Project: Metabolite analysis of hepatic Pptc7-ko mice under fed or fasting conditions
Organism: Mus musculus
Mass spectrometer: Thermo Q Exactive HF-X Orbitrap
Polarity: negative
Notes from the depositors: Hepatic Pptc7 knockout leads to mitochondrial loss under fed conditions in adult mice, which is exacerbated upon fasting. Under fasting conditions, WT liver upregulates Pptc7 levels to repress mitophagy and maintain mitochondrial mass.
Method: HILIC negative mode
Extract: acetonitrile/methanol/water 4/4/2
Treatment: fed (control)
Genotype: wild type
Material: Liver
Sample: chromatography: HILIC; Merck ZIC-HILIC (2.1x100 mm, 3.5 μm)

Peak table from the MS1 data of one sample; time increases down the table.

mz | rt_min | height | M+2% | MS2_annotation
312.094 | 0.45 | 2.2e7 | 8 |
450.289 | 0.45 | 1.5e7 | - |
325.184 | 0.46 | 1.6e8 | 4 |
432.279 | 0.46 | 1.2e8 | - |
574.451 | 0.46 | 3.5e7 | - |
441.253 | 0.46 | 1.7e7 | - |
588.467 | 0.46 | 1.4e7 | - |
250.145 | 0.46 | 1.3e7 | - |
459.327 | 0.46 | 7.2e6 | - |
560.435 | 0.46 | 7.0e6 | - |
381.195 | 0.46 | 6.2e6 | - |
279.127 | 0.46 | 5.6e6 | - |
311.169 | 0.47 | 1.3e8 | 4 |
249.149 | 0.47 | 6.6e7 | - |
297.153 | 0.47 | 4.7e7 | - |
277.144 | 0.47 | 2.8e7 | - |
405.222 | 0.47 | 1.9e7 | - |
336.185 | 0.47 | 1.7e7 | - |
165.040 | 0.47 | 1.1e7 | - |
252.073 | 0.47 | 8.8e6 | - |
493.154 | 0.47 | 8.6e6 | - |
305.939 | 0.47 | 8.2e6 | - |
602.446 | 0.47 | 8.0e6 | - |
298.061 | 0.47 | 7.8e6 | - |
390.240 | 0.48 | 4.9e7 | - |
395.244 | 0.48 | 4.4e7 | - |
301.159 | 0.48 | 3.8e7 | - |
378.232 | 0.48 | 3.0e7 | - |
604.462 | 0.48 | 2.8e7 | - |
453.252 | 0.48 | 2.1e7 | - |
268.032 | 0.48 | 2.1e7 | 9 |
233.154 | 0.48 | 1.8e7 | - |
655.422 | 0.48 | 1.5e7 | 9 |
618.477 | 0.48 | 1.2e7 | - |
734.413 | 0.48 | 1.1e7 | - |
590.446 | 0.48 | 1.1e7 | - |
284.009 | 0.48 | 8.2e6 | - |
205.159 | 0.48 | 7.2e6 | - |
333.153 | 0.48 | 6.7e6 | - |
277.166 | 0.48 | 6.7e6 | - |
281.143 | 0.48 | 5.8e6 | - |
344.030 | 0.48 | 5.5e6 | - |
374.245 | 0.49 | 1.7e9 | 3 |
434.266 | 0.49 | 1.9e8 | 4 |
296.099 | 0.49 | 1.0e8 | 8 |
437.240 | 0.49 | 5.0e7 | - |
417.251 | 0.49 | 2.6e7 | - |
236.096 | 0.49 | 1.8e7 | - |
295.115 | 0.49 | 1.7e7 | - |
283.110 | 0.49 | 1.7e7 | - |
188.111 | 0.49 | 1.6e7 | - |
244.101 | 0.49 | 1.2e7 | - |
373.776 | 0.49 | 1.2e7 | - |
211.133 | 0.49 | 1.1e7 | - |
419.211 | 0.49 | 9.6e6 | - |
223.028 | 0.49 | 9.2e6 | - |
422.258 | 0.49 | 6.7e6 | - |
374.707 | 0.49 | 6.5e6 | - |
353.175 | 0.49 | 5.9e6 | - |
766.402 | 0.49 | 5.9e6 | - |
89.023 | 0.49 | 5.6e6 | - |
669.401 | 0.49 | 5.2e6 | - |
283.991 | 0.49 | 4.9e6 | - |
377.070 | 0.50 | 2.6e8 | 4 |
271.082 | 0.50 | 1.6e8 | - |
333.988 | 0.50 | 6.2e7 | 13 | C11H12NO5S3-
350.200 | 0.50 | 3.7e7 | - |
312.077 | 0.50 | 3.5e7 | - |
750.407 | 0.50 | 3.3e7 | 10 |
425.221 | 0.50 | 3.2e7 | - |
665.214 | 0.50 | 2.2e7 | - |
221.154 | 0.50 | 2.0e7 | - |
239.059 | 0.50 | 1.5e7 | - |
410.221 | 0.50 | 1.5e7 | - |
243.977 | 0.50 | 1.2e7 | - |
134.006 | 0.50 | 9.1e6 | - |
289.643 | 0.50 | 6.8e6 | - |
371.965 | 0.50 | 5.2e6 | - |
412.218 | 0.50 | 4.9e6 | - |
289.962 | 0.51 | 1.0e9 | 13 |
165.978 | 0.51 | 2.4e8 | 9 |
252.037 | 0.51 | 4.6e7 | 9 |
448.274 | 0.51 | 2.6e7 | - |
273.967 | 0.51 | 2.1e7 | 15 |
676.469 | 0.51 | 1.8e7 | - |
491.195 | 0.51 | 1.6e7 | - |
96.959 | 0.51 | 1.0e7 | - |
268.014 | 0.51 | 8.6e6 | - |
276.070 | 0.51 | 7.1e6 | - |
254.961 | 0.51 | 6.1e6 | - |
293.954 | 0.51 | 5.9e6 | - |
413.197 | 0.51 | 5.5e6 | - |
128.071 | 0.51 | 4.9e6 | - |
301.217 | 0.52 | 1.6e8 | - |
280.122 | 0.52 | 1.2e8 | - | C11H22NO5S-
473.218 | 0.52 | 1.0e8 | 5 |
434.238 | 0.52 | 4.6e7 | - |
678.485 | 0.52 | 3.1e7 | - |
351.054 | 0.52 | 2.7e7 | - |
507.190 | 0.52 | 2.5e7 | - |
385.236 | 0.52 | 1.2e7 | - |
239.129 | 0.52 | 9.1e6 | - |
210.077 | 0.52 | 8.1e6 | - |
456.203 | 0.52 | 7.2e6 | - |
116.928 | 0.52 | 6.7e6 | - |
715.421 | 0.52 | 6.3e6 | - |
383.220 | 0.52 | 5.8e6 | - |
399.221 | 0.52 | 5.2e6 | - |
303.233 | 0.52 | 3.4e8 | 2 |
299.201 | 0.52 | 3.3e8 | - |
432.221 | 0.52 | 1.6e8 | - |
329.248 | 0.52 | 6.1e7 | - |
208.101 | 0.52 | 5.4e7 | - |
305.248 | 0.52 | 3.2e7 | - |
402.232 | 0.52 | 2.8e7 | - |
318.011 | 0.52 | 2.3e7 | - |
351.221 | 0.52 | 2.3e7 | - |
307.191 | 0.52 | 1.3e7 | - |
349.002 | 0.52 | 1.3e7 | - |
695.453 | 0.52 | 1.1e7 | - |
386.237 | 0.52 | 1.1e7 | - |
697.469 | 0.52 | 9.7e6 | - |
228.000 | 0.52 | 8.9e6 | - |
388.252 | 0.52 | 7.1e6 | - |
658.516 | 0.52 | 5.8e6 | - |
458.237 | 0.52 | 5.7e6 | - |
243.960 | 0.52 | 5.1e6 | - |
449.174 | 0.52 | 5.0e6 | - |
327.233 | 0.53 | 4.9e8 | - | FA 22:6, C22H32O2 [M-H]-
255.233 | 0.53 | 4.8e8 | 1 |
281.248 | 0.53 | 2.8e8 | - |
283.264 | 0.53 | 2.3e8 | - |
279.233 | 0.53 | 1.9e8 | - |
193.086 | 0.53 | 4.3e7 | - |
400.216 | 0.53 | 3.7e7 | - |
253.217 | 0.53 | 3.4e7 | - |
354.174 | 0.53 | 1.9e7 | - |
277.217 | 0.53 | 1.9e7 | - |
172.991 | 0.53 | 1.5e7 | - | C6H6O4S [M-H]-
330.174 | 0.53 | 1.0e7 | - |
362.237 | 0.53 | 1.0e7 | - |
669.437 | 0.53 | 9.3e6 | - |
269.249 | 0.53 | 6.2e6 | - |
344.190 | 0.53 | 6.0e6 | - |
395.291 | 0.53 | 4.9e6 | - |
273.985 | 0.54 | 1.4e9 | 9 | C9H8NO5S2-
374.200 | 0.54 | 1.2e7 | - |
227.201 | 0.54 | 1.1e7 | - |
273.692 | 0.54 | 8.6e6 | - |
297.243 | 0.54 | 8.4e6 | - |
344.153 | 0.54 | 6.9e6 | - |
337.236 | 0.54 | 5.2e6 | - |
248.960 | 0.55 | 1.5e8 | - |
150.001 | 0.55 | 1.2e8 | 4 |
154.973 | 0.55 | 1.4e7 | - |
372.185 | 0.55 | 1.3e7 | - |
358.962 | 0.55 | 1.0e7 | - |
264.934 | 0.55 | 9.9e6 | - |
197.963 | 0.55 | 7.0e6 | - |
199.170 | 0.55 | 6.3e6 | - |
112.985 | 0.56 | 4.3e9 | - |
226.978 | 0.56 | 1.4e8 | - |
68.995 | 0.56 | 6.8e7 | - |
384.935 | 0.56 | 2.1e7 | - |
520.910 | 0.56 | 1.0e7 | - |
98.948 | 0.56 | 9.9e6 | - |
736.519 | 0.56 | 7.7e6 | - |
321.044 | 0.57 | 3.5e8 | 4 |
200.989 | 0.57 | 2.6e7 | - |
212.005 | 0.57 | 1.5e7 | - |
202.054 | 0.57 | 5.1e6 | - |
333.007 | 0.57 | 5.0e6 | - |
514.284 | 0.57 | 1.1e9 | - |
494.294 | 0.57 | 8.1e6 | - |
541.226 | 0.57 | 6.8e6 | - |
525.231 | 0.57 | 6.6e6 | - |
385.223 | 0.58 | 1.7e7 | - |
242.176 | 0.58 | 1.0e7 | - |
371.207 | 0.58 | 8.3e6 | - |
501.322 | 0.58 | 6.4e6 | - |
293.176 | 0.58 | 5.3e6 | - |
471.311 | 0.58 | 4.8e6 | - |
297.134 | 0.59 | 7.9e7 | - | C15H21O6-
357.155 | 0.59 | 2.3e7 | - | C17H25O8-
374.245 | 0.60 | 1.3e7 | - |
119.034 | 0.60 | 1.2e7 | - |
411.127 | 0.60 | 5.2e6 | - |
194.988 | 0.61 | 1.2e7 | - |
156.990 | 0.61 | 4.9e6 | - |
141.016 | 0.63 | 1.0e8 | 1 |
197.963 | 0.63 | 1.0e7 | - |
146.965 | 0.66 | 3.5e7 | - |
762.508 | 0.66 | 2.9e7 | - | PE 38:6, C43H74NO8P [M-H]-
512.269 | 0.66 | 2.4e7 | - |
188.986 | 0.66 | 2.1e7 | 4 | C6H5O5S-
885.550 | 0.66 | 1.1e7 | 20 |
738.508 | 0.66 | 9.9e6 | - | PE 36:4, C41H74NO8P [M-H]-
834.530 | 0.66 | 4.9e6 | 24 |
766.539 | 0.66 | 9.9e6 | 15 |
788.524 | 0.66 | 5.6e6 | - |
273.985 | 0.67 | 2.2e8 | 8 | C9H8NO5S2-
112.985 | 0.70 | 1.1e9 | - |
68.995 | 0.70 | 1.5e7 | - |
213.963 | 0.71 | 1.1e7 | 8 |
100.933 | 0.71 | 5.3e6 | - |
212.005 | 0.72 | 1.1e7 | 8 |
130.943 | 0.72 | 5.0e6 | - |
321.044 | 0.73 | 1.4e8 | 4 |
337.039 | 0.73 | 5.3e6 | - |
200.989 | 0.74 | 2.3e7 | 9 |
156.945 | 0.77 | 1.6e7 | 15 |
310.902 | 0.78 | 9.6e6 | - |
172.957 | 0.79 | 2.6e7 | - |
89.023 | 0.79 | 8.0e6 | - |
154.947 | 0.79 | 5.1e6 | - |
501.322 | 0.81 | 1.0e7 | 6 |
181.991 | 0.83 | 9.7e6 | 4 |
349.002 | 0.86 | 7.4e6 | 3 |
232.859 | 0.86 | 1.4e7 | 13 |
236.059 | 0.88 | 8.7e6 | 4 | C8H14NO5S-
178.880 | 0.88 | 5.5e6 | - |
229.057 | 0.89 | 2.5e7 | 1 | C7H9N4O5-
146.907 | 0.93 | 8.2e6 | - |
163.060 | 0.95 | 8.2e6 | - | C6H11O5-
297.134 | 0.96 | 1.2e8 | 2 | C15H21O6-
360.130 | 0.96 | 9.0e6 | 2 |
357.155 | 0.97 | 3.7e7 | 3 | C17H25O8-
124.990 | 0.97 | 1.0e7 | 4 |
308.190 | 0.97 | 5.2e6 | - |
142.957 | 1.01 | 9.3e6 | 32 |
242.176 | 1.03 | 5.3e6 | - |
333.007 | 1.06 | 7.3e6 | 5 |
496.274 | 1.09 | 8.6e6 | - |
129.055 | 1.09 | 4.9e6 | - |
747.518 | 1.10 | 5.3e6 | 12 | PG 34:1, C40H77O10P [M-H]-
155.001 | 1.15 | 4.0e7 | 1 |
164.038 | 1.15 | 1.1e7 | 4 |
123.901 | 1.15 | 8.6e6 | - |
241.083 | 1.15 | 6.1e6 | - |
196.028 | 1.16 | 2.4e7 | - |
111.019 | 1.17 | 9.3e6 | - |
134.046 | 1.18 | 7.5e6 | - |
82.953 | 1.19 | 2.4e7 | - |
84.950 | 1.20 | 8.2e6 | - |
126.904 | 1.27 | 5.0e6 | - |
116.933 | 1.28 | 8.1e6 | - |
114.935 | 1.29 | 1.7e7 | - |
110.957 | 1.30 | 3.1e7 | 10 |
232.924 | 1.32 | 3.2e7 | - |
310.902 | 1.32 | 1.2e7 | - |
292.891 | 1.32 | 1.0e7 | - |
314.928 | 1.32 | 5.5e6 | - |
110.975 | 1.35 | 5.2e7 | 4 | CH3O4S-
512.269 | 1.38 | 8.1e7 | - |
136.990 | 1.40 | 5.8e6 | 6 | C3H5O4S-
212.002 | 1.41 | 8.2e7 | 4 | C8H6NO4S-
232.961 | 1.41 | 7.1e6 | 14 |
140.968 | 1.42 | 1.8e7 | - |
498.290 | 1.50 | 5.0e7 | 4 |
279.995 | 1.54 | 8.7e6 | 8 | C8H10NO6S2-
143.991 | 1.56 | 8.6e6 | - |
146.965 | 1.60 | 1.2e8 | 1 |
244.897 | 1.60 | 9.1e6 | - |
316.921 | 1.60 | 6.0e6 | - |
248.893 | 1.60 | 5.6e6 | - |
212.908 | 1.60 | 5.4e6 | - |
231.943 | 1.61 | 8.8e6 | - |
161.913 | 1.61 | 6.1e6 | - |
162.939 | 1.61 | 6.1e6 | - |
114.935 | 1.69 | 1.5e7 | - |
512.269 | 1.72 | 3.1e7 | - |
140.968 | 1.73 | 3.4e7 | 10 | C2H5O3S2-
114.935 | 1.74 | 1.5e7 | - |
114.935 | 1.80 | 1.5e7 | - |
156.963 | 1.81 | 1.2e8 | 9 |
106.980 | 1.82 | 2.4e7 | 5 |
121.028 | 1.89 | 6.1e6 | - |
101.023 | 1.91 | 7.3e6 | - | C4H5O3-
200.002 | 1.92 | 1.8e7 | 5 | C7H6NO4S-
124.006 | 1.96 | 1.5e7 | 4 |
514.284 | 1.97 | 1.5e8 | 4 |
208.064 | 1.98 | 7.4e6 | - |
210.044 | 1.98 | 7.1e6 | - | C6H12NO5S-
117.055 | 2.12 | 2.2e7 | - | C5H9O3-
116.928 | 2.22 | 1.6e7 | - |
232.924 | 2.24 | 8.2e7 | - |
310.902 | 2.24 | 4.3e7 | - |
292.891 | 2.24 | 3.5e7 | - |
99.008 | 2.24 | 3.0e7 | - |
255.233 | 2.24 | 1.9e7 | - |
292.946 | 2.24 | 1.5e7 | - |
283.264 | 2.24 | 1.3e7 | 2 |
233.924 | 2.24 | 1.3e7 | 6 |
370.868 | 2.24 | 1.1e7 | 15 |
311.901 | 2.24 | 8.5e6 | - |
234.921 | 2.24 | 8.5e6 | 4 |
222.026 | 2.24 | 8.4e6 | 9 |
293.891 | 2.24 | 7.3e6 | - |
172.097 | 2.24 | 6.1e6 | - |
73.028 | 2.24 | 5.7e6 | - |
312.898 | 2.24 | 5.6e6 | - |
762.508 | 2.24 | 5.3e6 | - |
131.034 | 2.25 | 2.1e7 | - | C5H7O4-
404.033 | 2.25 | 1.2e7 | 7 |
154.946 | 2.27 | 8.8e6 | - |
172.957 | 2.28 | 4.5e7 | - |
434.861 | 2.28 | 6.7e6 | - |
232.979 | 2.28 | 6.5e6 | - |
374.894 | 2.28 | 4.9e6 | 13 |
185.012 | 2.29 | 5.5e6 | - | C4H9O6S-
140.009 | 2.34 | 4.9e6 | - |
314.928 | 2.35 | 8.2e6 | - |
134.046 | 2.38 | 6.9e7 | - |
326.110 | 2.39 | 3.1e7 | 2 |
195.087 | 2.39 | 2.0e7 | - |
266.089 | 2.40 | 9.7e6 | - |
516.288 | 2.40 | 5.5e6 | - |
208.064 | 2.41 | 2.3e7 | - |
329.085 | 2.50 | 1.0e7 | 2 |
302.066 | 2.51 | 7.5e6 | 29 |
117.055 | 2.67 | 1.3e7 | - | C5H9O3-
75.008 | 2.81 | 5.9e6 | - |
128.009 | 2.86 | 1.6e7 | 1 |
512.269 | 2.89 | 2.8e7 | - |
385.223 | 2.89 | 4.9e6 | - | C20H33O7-
114.935 | 2.90 | 5.4e6 | - |
114.935 | 2.94 | 5.6e6 | - |
254.981 | 3.08 | 1.3e7 | 2 | C6H7O9S-
135.030 | 3.15 | 4.2e7 | - |
243.062 | 3.31 | 6.2e7 | 1 |
306.058 | 3.31 | 2.6e7 | 2 |
331.078 | 3.31 | 6.8e6 | - |
325.065 | 3.31 | 5.6e6 | 3 |
168.033 | 3.35 | 7.6e6 | - |
87.008 | 3.41 | 6.0e7 | - |
140.985 | 3.42 | 5.9e6 | - |
140.985 | 3.64 | 3.2e7 | - |
151.025 | 4.04 | 9.2e7 | - | C5H3N4O2-
228.009 | 4.15 | 5.7e6 | - |
514.284 | 4.36 | 3.8e7 | - |
165.018 | 4.36 | 5.1e6 | - |
94.980 | 4.37 | 4.9e7 | 4 |
103.039 | 4.48 | 2.2e7 | - |
78.918 | 4.72 | 5.6e7 | - |
80.916 | 4.73 | 6.3e7 | - |
270.946 | 4.76 | 1.0e7 | 100 |
173.008 | 4.90 | 9.1e6 | - |
312.112 | 4.90 | 8.7e6 | - |
129.018 | 4.90 | 6.1e6 | - | C5H5O4-
99.008 | 4.91 | 4.9e6 | - |
166.017 | 5.23 | 3.4e7 | 1 | C4H8NO4S-
223.082 | 5.24 | 2.0e7 | - | C8H15O7-
168.033 | 6.08 | 1.3e7 | - |
514.284 | 6.11 | 4.4e7 | 4 |
788.524 | 6.11 | 7.2e6 | - | PE 40:7, C45H76NO8P [M-H]-
790.539 | 6.26 | 6.5e6 | - | PE 40:6, C45H78NO8P [M-H]-
766.539 | 6.40 | 1.8e7 | 13 |
764.521 | 6.40 | 1.1e7 | - |
762.508 | 6.51 | 4.3e7 | - | PE 38:6, C43H74NO8P [M-H]-
738.508 | 6.55 | 1.6e7 | - | PE 36:4, C41H74NO8P [M-H]-
740.523 | 6.70 | 7.3e6 | - | PE 36:3, C41H76NO8P [M-H]-
742.539 | 6.76 | 5.4e6 | 18 |
714.508 | 6.82 | 1.5e7 | 15 | PE 34:2, C39H74NO8P [M-H]-
146.965 | 6.89 | 5.9e7 | - |
254.015 | 6.89 | 4.1e7 | - |
155.001 | 6.90 | 5.3e7 | - |
267.073 | 6.92 | 7.0e6 | - |
232.979 | 6.97 | 6.8e6 | - |
883.534 | 7.02 | 5.9e6 | - | PI 38:5, C47H81O13P [M-H]-
885.550 | 7.03 | 6.4e7 | 17 |
864.576 | 7.04 | 2.7e7 | 28 |
170.996 | 7.04 | 9.6e6 | 5 | C3H7O6S-
868.606 | 7.04 | 6.2e6 | 24 | C48H87NO10P-
840.576 | 7.04 | 2.1e7 | - |
857.519 | 7.04 | 1.7e7 | - |
842.590 | 7.10 | 8.4e6 | - |
816.577 | 7.11 | 6.8e7 | - | C42H80NO8P [M+CH3COO]-
844.607 | 7.11 | 1.1e7 | 18 | C46H87NO10P-
742.539 | 7.11 | 8.5e6 | 29 |
814.561 | 7.11 | 5.5e6 | - |
799.561 | 7.11 | 5.4e6 | - |
859.531 | 7.11 | 4.8e6 | - |
833.519 | 7.15 | 6.6e6 | 21 | PI 34:2, C43H79O13P [M-H]-
267.073 | 7.16 | 8.8e6 | - |
232.924 | 7.17 | 1.5e7 | - |
124.990 | 7.20 | 6.0e6 | - |
143.990 | 7.21 | 9.5e6 | 1 |
223.019 | 7.29 | 6.3e6 | - |
156.990 | 7.33 | 8.1e6 | 9 |
864.576 | 7.36 | 2.2e7 | 26 |
152.001 | 7.36 | 6.4e6 | 4 | C3H6NO4S-
840.576 | 7.37 | 1.8e7 | - |
235.973 | 7.38 | 9.6e6 | - |
842.589 | 7.41 | 6.8e6 | - |
844.606 | 7.41 | 6.8e6 | 18 | C46H87NO10P-
124.990 | 7.42 | 8.2e7 | 4 |
816.576 | 7.43 | 3.1e7 | 28 | C42H80NO8P [M+CH3COO]-
141.016 | 7.48 | 1.5e8 | 1 |
217.002 | 7.48 | 2.1e7 | 1 | C4H9O8S-
253.031 | 7.48 | 7.1e6 | 2 |
